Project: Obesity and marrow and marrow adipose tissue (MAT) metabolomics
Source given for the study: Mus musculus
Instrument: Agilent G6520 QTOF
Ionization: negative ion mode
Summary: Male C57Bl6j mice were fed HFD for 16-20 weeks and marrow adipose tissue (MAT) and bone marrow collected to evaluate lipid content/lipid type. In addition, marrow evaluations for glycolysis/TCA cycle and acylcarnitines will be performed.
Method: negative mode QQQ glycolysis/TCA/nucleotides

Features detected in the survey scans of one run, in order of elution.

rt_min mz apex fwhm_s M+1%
20.23 256.241 9.8e2 11 -
20.23 681.353 7.9e2 17 -
20.27 516.285 8.2e2 13 -
20.27 420.225 7.5e2 9 -
20.28 445.241 1.2e3 9 -
20.28 238.983 8.2e2 35 -
20.28 802.038 8.0e2 8 -
20.30 544.312 7.6e2 10 -
20.30 458.230 7.4e2 6 -
20.32 309.509 1.6e3 10 -
20.32 416.273 9.4e2 125 -
20.33 199.046 1.5e3 5 -
20.33 729.361 9.0e2 83 -
20.33 459.307 8.0e2 19 -
20.35 179.032 1.2e3 13 -
20.35 261.058 1.1e3 23 -
20.35 425.100 7.8e2 15 -
20.35 617.352 7.5e2 53 -
20.37 431.119 1.3e3 6 -
20.37 284.270 1.2e3 173 -
20.37 219.848 1.2e3 62 -
20.37 152.047 9.2e2 10 -
20.37 253.021 8.4e2 7 -
20.37 456.974 7.7e2 10 -
20.38 129.021 1.5e3 15 -
20.38 147.031 9.5e2 13 -
20.38 640.313 7.9e2 9 -
20.38 208.073 7.7e2 114 -
20.38 518.290 7.4e2 31 -
20.40 117.020 9.9e2 11 -
20.40 272.888 8.2e2 9 -
20.40 698.356 7.4e2 42 -
20.42 460.242 9.4e2 10 -
20.42 500.274 8.1e2 19 -
20.43 297.826 1.1e3 23 -
20.45 516.295 9.9e2 13 -
20.45 591.331 7.5e2 37 -
20.47 253.017 1.1e3 6 -
20.47 506.302 9.3e2 16 -
20.47 329.925 8.2e2 18 -
